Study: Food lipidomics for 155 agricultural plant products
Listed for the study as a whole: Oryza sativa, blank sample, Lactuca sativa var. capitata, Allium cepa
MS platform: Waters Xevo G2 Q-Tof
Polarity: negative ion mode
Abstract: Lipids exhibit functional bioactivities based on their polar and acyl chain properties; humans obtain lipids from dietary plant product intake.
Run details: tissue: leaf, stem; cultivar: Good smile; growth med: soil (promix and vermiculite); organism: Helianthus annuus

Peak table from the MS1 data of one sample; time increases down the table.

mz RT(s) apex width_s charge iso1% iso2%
436.310 174 3.4e2 2 - - -
693.461 175 4.6e2 3 - - -
699.443 175 3.5e2 3 - - -
598.178 175 2.0e2 3 - - -
1597.344 175 3.1e2 2 - - -
535.303 175 2.9e2 4 - - -
1597.847 175 2.8e2 3 - - -
822.542 175 2.1e2 4 - - -
142.882 175 1.7e2 4 - - -
371.320 176 4.4e2 3 - - -
691.432 176 2.6e2 3 - - -
1243.841 176 1.8e2 3 - - -
758.460 176 1.7e2 4 - - -
313.275 176 6.6e2 5 - - -
277.215 176 5.1e2 2 - - -
371.325 176 3.4e2 4 - - -
809.438 176 1.8e2 3 - - -
527.293 177 6.1e2 4 - - -
838.528 177 6.6e2 2 - - -
966.509 177 5.7e2 3 - - -
890.534 177 4.0e2 3 - - -
967.499 177 2.2e2 2 - - -
391.291 177 1.9e2 1 - - -
513.304 178 5.5e2 3 - - -
893.535 178 2.2e2 3 - - -
829.504 178 3.2e2 3 - - -
919.473 178 5.9e2 3 - - -
888.493 178 3.7e2 3 - - -
949.487 178 3.5e2 2 - - -
696.463 178 2.1e2 2 - - -
329.302 178 2.1e2 2 - - -
124.049 178 1.6e2 2 - - -
857.537 179 5.4e2 2 - - -
919.519 179 2.6e2 3 - - -
159.974 179 3.7e2 4 - - -
569.348 179 3.2e2 3 - - -
850.516 179 3.1e2 3 - - -
870.496 179 2.7e2 2 - - -
541.332 179 6.8e2 2 - - -
480.359 179 4.2e2 2 - - -
824.499 179 1.9e2 2 - - -
695.473 180 6.1e2 6 1 30 -
479.336 180 4.4e2 3 - - -
197.808 180 4.1e2 6 - - -
603.330 180 1.6e2 2 - - -
665.342 180 7.4e2 3 - - -
672.482 180 3.0e2 1 - - -
669.444 180 2.7e2 5 - - -
768.488 180 2.5e2 5 - - -
822.526 180 2.1e2 7 - - -
670.209 180 2.0e2 1 - - -
693.443 180 6.7e2 3 - - -
102.933 180 1.8e2 2 - - -
109.038 180 4.4e2 4 - - -
195.813 181 3.3e2 4 - - -
144.924 181 2.4e2 4 - - -
669.452 183 2.8e2 4 - - -
320.717 183 2.6e2 4 - - -
107.025 183 2.2e2 3 - - -
219.844 183 2.0e2 3 - - -
870.551 183 7.2e2 8 - - -
958.607 183 1.8e2 3 1 93 -
823.474 184 7.4e2 5 - - -
931.607 184 3.5e2 5 - - -
867.605 184 3.1e2 4 - - -
670.478 184 1.7e2 4 - - -
824.547 185 5.0e2 5 - - -
697.486 185 3.6e2 8 - - -
930.612 185 3.1e2 5 - - -
689.470 185 2.1e2 6 - - -
999.578 185 1.7e2 5 - - -
843.560 186 5.3e2 3 - - -
956.515 186 4.4e2 5 1 54 -
958.482 186 2.3e2 3 - - -
813.482 186 3.5e2 5 - - -
717.501 186 2.2e2 3 - - -
967.512 187 2.5e2 3 - - -
142.882 187 2.5e2 5 - - -
691.436 187 2.3e2 3 - - -
570.368 187 6.2e2 2 - - -
811.471 187 6.0e2 3 - - -
812.485 187 4.1e2 3 - - -
101.934 187 2.5e2 5 - - -
665.344 187 2.1e2 5 - - -
505.356 187 2.0e2 4 - - -
464.343 188 3.0e2 3 - - -
634.233 188 2.7e2 3 - - -
816.540 188 2.7e2 8 - - -
805.531 188 2.6e2 6 - - -
808.534 188 2.4e2 4 - - -
485.284 188 2.2e2 4 - - -
845.520 188 6.9e2 5 - - -
1015.749 188 6.1e2 3 1 46 -
771.486 188 5.9e2 6 - - -
695.463 188 3.8e2 6 - - -
506.365 189 4.1e2 2 - - -
852.504 189 3.6e2 3 - - -
136.049 189 3.4e2 4 - - -
827.480 189 3.3e2 3 - - -
846.508 189 2.4e2 3 - - -
833.529 189 2.0e2 3 - - -
671.476 189 5.2e2 6 - - -
855.546 189 1.7e2 5 - - -
817.540 189 1.5e2 5 - - -
123.056 189 1.5e2 7 - - -
633.443 190 2.3e2 2 - - -
905.495 191 2.9e2 4 - - -
341.309 191 4.8e2 5 - - -
962.359 191 3.2e2 3 - - -
799.459 192 6.7e2 8 - - -
842.597 192 4.3e2 7 - - -
134.892 192 1.5e2 6 - - -
137.007 193 2.8e2 6 - - -
1246.822 193 1.9e2 3 - - -
799.475 194 6.1e2 5 - - -
876.606 194 1.5e2 4 - - -
937.406 194 6.5e2 2 - - -
888.619 194 2.2e2 7 - - -
800.541 195 7.1e2 6 - - -
953.551 195 3.4e2 6 - - -
820.558 195 3.3e2 6 - - -
801.559 195 3.1e2 8 - - -
960.624 195 2.4e2 4 - - -
826.500 196 4.5e2 4 - - -
318.717 196 3.0e2 7 - - -
393.304 196 2.8e2 8 - - -
763.457 196 6.4e2 4 1 41 -
599.390 196 4.0e2 3 - - -
485.287 196 1.5e2 6 - - -
819.564 198 4.6e2 9 - - -
855.554 198 2.8e2 5 - - -
673.482 198 1.7e2 5 - - -
665.410 198 1.5e2 3 - - -
197.811 199 3.5e2 2 - - -
816.556 199 1.7e2 5 - - -
825.563 200 4.0e2 3 - - -
696.475 200 2.3e2 6 - - -
694.456 201 6.4e2 4 - - -
715.465 201 5.5e2 3 - - -
672.481 201 3.5e2 4 - - -
691.438 201 2.0e2 7 - - -
757.530 201 1.7e2 9 - - -
980.582 201 1.6e2 5 - - -
693.450 201 3.2e2 5 - - -
101.933 201 3.1e2 5 - - -
142.882 201 1.8e2 7 - - -
144.927 201 1.7e2 3 - - -
936.613 201 5.3e2 2 - - -
907.496 201 4.6e2 6 - - -
804.484 201 2.5e2 4 - - -
355.322 202 7.1e2 5 - - -
938.481 203 5.0e2 5 - - -
771.529 203 2.0e2 6 - - -
939.438 204 7.0e2 5 - - -
375.291 205 2.9e2 5 - - -
828.511 206 3.1e2 3 - - -
979.572 207 2.0e2 7 - - -
800.547 208 6.0e2 3 - - -
535.399 208 4.4e2 11 - - -
144.883 209 5.5e2 9 - - -
820.508 209 4.0e2 8 - - -
971.547 212 5.3e2 8 - - -
1480.977 212 3.4e2 12 - - -
322.714 214 2.4e2 16 - - -
176.845 221 4.4e2 8 - - -
1486.012 222 1.7e2 11 - - -
144.879 226 2.0e2 20 - - -
320.721 226 1.6e2 15 - - -
827.546 230 7.2e2 10 - - -
786.527 230 5.6e2 13 - - -
100.932 232 4.8e2 8 - - -
975.604 233 4.0e2 13 - - -
850.560 233 3.0e2 17 - - -
789.554 235 2.2e2 11 - - -
1468.030 237 4.4e2 9 - - -
851.553 237 2.6e2 14 - - -
1478.070 237 1.6e2 9 - - -
935.534 239 6.2e2 13 - - -
813.529 239 5.0e2 8 - - -
1523.078 241 3.4e2 10 - - -
733.505 243 2.4e2 10 - - -
758.500 246 5.7e2 16 - - -
669.459 246 1.9e2 10 - - -
137.013 247 2.2e2 6 - - -
1585.136 247 1.9e2 5 - - -
793.537 248 4.6e2 7 - - -
790.520 248 2.5e2 5 - - -
835.570 249 5.5e2 3 - - -
751.525 249 3.8e2 6 - - -
144.881 249 2.2e2 12 - - -
136.051 249 2.0e2 16 - - -
744.552 249 4.8e2 8 - - -
1581.130 251 5.5e2 12 1 62 28
1501.100 251 1.6e2 10 - - -
777.553 252 6.3e2 10 - - -
938.538 252 4.8e2 6 - - -
1433.055 252 2.5e2 5 - - -
853.571 252 2.5e2 7 - - -
1475.068 253 2.6e2 8 - - -
746.516 253 2.2e2 13 - - -
279.232 255 4.6e2 6 - - -
758.492 256 2.6e2 6 - - -
137.008 256 1.6e2 9 - - -
693.456 257 3.3e2 11 - - -
1498.092 258 5.4e2 9 1 134 -
474.370 258 4.9e2 5 - - -
818.541 259 6.8e2 7 - - -
881.552 259 6.3e2 5 - - -
845.575 259 4.1e2 7 - - -
745.506 259 3.9e2 13 - - -
896.548 259 3.1e2 6 - - -
1586.157 259 3.0e2 11 - - -
100.933 260 6.1e2 9 - - -
968.524 260 5.4e2 9 - - -
743.479 260 5.1e2 6 - - -
866.584 260 4.7e2 7 - - -
794.536 260 4.4e2 9 - - -
695.465 260 3.6e2 11 1 56 -
880.537 260 2.8e2 7 - - -
873.579 260 2.2e2 4 - - -
768.551 261 5.4e2 12 - - -
736.508 261 2.9e2 5 - - -
971.541 261 2.7e2 6 - - -
834.514 261 2.3e2 7 - - -
1496.088 262 3.2e2 6 - - -
852.599 262 2.1e2 6 - - -
123.058 262 2.1e2 11 - - -
110.040 262 1.5e2 8 - - -
843.578 263 4.0e2 9 - - -
669.454 263 3.0e2 6 - - -
1557.119 263 2.4e2 4 - - -
144.883 263 2.2e2 8 - - -
100.936 265 7.5e2 15 - - -
923.526 265 2.9e2 4 1 76 -
985.533 265 2.6e2 8 - - -
485.282 265 2.5e2 6 - - -
716.524 266 6.8e2 11 - - -
972.505 266 4.9e2 7 - - -
1020.519 266 4.2e2 10 - - -
1009.544 266 2.1e2 6 - - -
142.884 266 1.6e2 7 - - -
219.847 267 3.4e2 6 - - -
994.525 267 2.9e2 7 - - -
195.811 267 2.7e2 8 - - -
1015.532 267 2.6e2 6 - - -
953.815 268 7.2e2 6 - - -
953.250 268 5.8e2 5 - - -
1093.383 268 4.9e2 7 1 43 -
1018.546 268 3.1e2 9 - - -
995.520 270 5.0e2 6 1 84 -
1085.353 270 3.2e2 7 - - -
1019.518 270 6.3e2 8 - - -
1069.488 270 2.7e2 6 - - -
971.516 271 6.4e2 7 - - -
839.589 271 2.0e2 6 - - -
1002.539 272 5.4e2 3 - - -
1410.932 272 4.1e2 4 - - -
1035.539 272 3.1e2 6 - - -
981.511 272 1.9e2 4 - - -
1063.498 272 1.9e2 7 - - -
559.479 273 4.2e2 7 - - -
1023.538 273 2.1e2 5 - - -
433.364 273 3.1e2 5 - - -
411.387 273 2.8e2 2 - - -
142.881 273 2.3e2 4 - - -
843.563 274 3.6e2 5 - - -
931.683 274 2.4e2 3 - - -
183.010 274 1.6e2 4 - - -
659.497 275 2.7e2 6 - - -
845.608 275 1.7e2 3 - - -
673.490 275 1.5e2 8 - - -
829.571 275 5.0e2 6 - - -
1051.569 275 2.3e2 5 - - -
839.578 275 2.2e2 5 - - -
1050.550 275 2.2e2 3 - - -
106.041 275 2.1e2 3 - - -
136.051 275 1.7e2 4 - - -
201.962 275 1.5e2 3 - - -
813.574 275 4.0e2 4 - - -
812.541 275 3.6e2 6 - - -
694.454 275 3.3e2 3 - - -
821.574 275 2.9e2 2 - - -
696.475 275 2.8e2 3 - - -
837.598 275 2.2e2 2 - - -
833.524 275 2.0e2 2 - - -
758.513 275 1.8e2 4 - - -
800.551 275 5.4e2 10 - - -
930.670 275 5.0e2 4 - - -
1015.656 275 4.7e2 4 1 74 -
851.587 275 4.4e2 6 1 72 -
872.593 275 4.3e2 2 - - -
824.565 275 2.6e2 4 - - -
836.591 275 2.5e2 3 - - -
810.517 275 1.9e2 4 - - -
827.565 276 5.1e2 5 - - -
485.292 276 2.3e2 5 - - -
819.535 276 1.7e2 7 - - -
851.600 277 5.6e2 4 - - -
695.466 277 5.4e2 9 - - -
1529.128 277 3.8e2 5 - - -
800.632 277 2.7e2 3 - - -
844.607 277 2.4e2 3 - - -
715.512 277 2.0e2 6 - - -
1013.544 277 7.2e2 8 - - -
847.627 277 4.2e2 4 1 34 -
846.637 277 3.9e2 3 - - -
898.583 277 3.1e2 7 - - -
584.528 277 2.8e2 3 - - -
841.599 277 2.5e2 5 - - -
144.881 277 2.4e2 17 - - -
670.458 277 1.6e2 17 - - -
770.573 278 6.5e2 7 - - -
882.566 279 4.1e2 6 - - -
823.537 279 2.6e2 5 - - -
793.549 279 2.2e2 5 - - -
794.549 279 2.1e2 5 - - -
820.573 280 7.2e2 6 - - -
769.561 280 7.2e2 4 - - -
158.976 280 7.0e2 13 - - -
944.559 280 4.6e2 6 - - -
142.885 280 4.0e2 4 - - -
821.565 280 3.2e2 5 - - -
833.600 280 3.1e2 6 - - -
935.504 280 6.3e2 4 1 47 -
818.604 280 4.0e2 3 - - -
791.554 281 3.7e2 3 - - -
599.523 281 2.4e2 2 - - -
814.563 281 3.9e2 6 - - -
819.575 281 3.3e2 6 - - -
598.524 281 2.3e2 4 - - -
806.581 281 1.9e2 9 - - -
944.496 282 6.5e2 6 - - -
1003.489 282 6.1e2 8 - - -
1020.522 282 4.5e2 5 - - -
975.521 282 3.9e2 4 - - -
979.514 282 1.8e2 5 - - -
101.934 282 1.5e2 7 - - -
1007.518 283 2.8e2 4 - - -
197.810 283 2.7e2 6 - - -
134.035 283 1.8e2 6 - - -
925.518 283 1.6e2 5 - - -
1018.531 284 7.4e2 5 - - -
945.482 284 3.8e2 5 - - -
1051.459 284 3.5e2 5 - - -
1016.545 284 3.0e2 4 - - -
800.564 284 2.6e2 9 - - -
219.848 284 2.5e2 3 - - -
1051.539 284 2.3e2 5 - - -
976.530 285 4.8e2 7 - - -
1052.443 285 3.2e2 6 - - -
987.525 285 2.2e2 5 - - -
1019.506 286 6.5e2 8 - - -
501.392 286 5.3e2 6 - - -
960.695 286 5.1e2 8 - - -
695.460 286 3.9e2 7 - - -
996.535 286 2.3e2 8 - - -
320.721 286 2.1e2 7 - - -
982.531 286 1.9e2 7 - - -
697.485 286 2.9e2 18 - - -
826.558 286 2.8e2 7 - - -
322.718 286 2.4e2 11 - - -
691.436 286 2.2e2 10 - - -
531.437 286 1.9e2 5 - - -
995.485 287 2.5e2 7 - - -
130.041 287 2.5e2 8 - - -
1026.553 287 2.0e2 9 - - -
768.558 288 6.6e2 6 - - -
902.658 288 2.6e2 6 - - -
929.645 289 6.6e2 6 1 28 -
900.654 289 5.0e2 9 - - -
914.614 290 5.7e2 4 - - -
903.664 290 5.3e2 5 - - -
756.555 291 2.4e2 2 - - -
996.493 291 1.7e2 3 - - -
180.842 292 7.1e2 10 - - -
822.521 292 5.3e2 2 - - -
800.539 292 2.8e2 6 - - -
944.601 292 2.5e2 7 - - -
769.571 292 2.4e2 2 - - -
715.522 292 1.7e2 2 - - -
857.610 292 6.7e2 8 - - -
672.467 292 3.5e2 8 - - -
994.505 292 5.8e2 11 - - -
673.469 292 5.0e2 1 - - -
968.504 292 2.3e2 2 - - -
743.483 292 2.3e2 2 - - -
827.572 292 6.4e2 2 - - -
693.453 292 6.1e2 4 - - -
840.571 292 5.7e2 2 - - -
144.921 292 1.9e2 4 - - -
841.621 292 1.8e2 3 - - -
819.562 293 5.0e2 2 - - -
142.883 293 3.6e2 9 - - -
816.561 293 5.1e2 1 - - -
914.650 293 3.8e2 1 - - -
134.033 293 1.8e2 7 - - -
1018.664 293 1.6e2 3 - - -
950.549 294 3.5e2 1 - - -
814.562 294 3.4e2 2 - - -
925.512 294 2.6e2 3 - - -
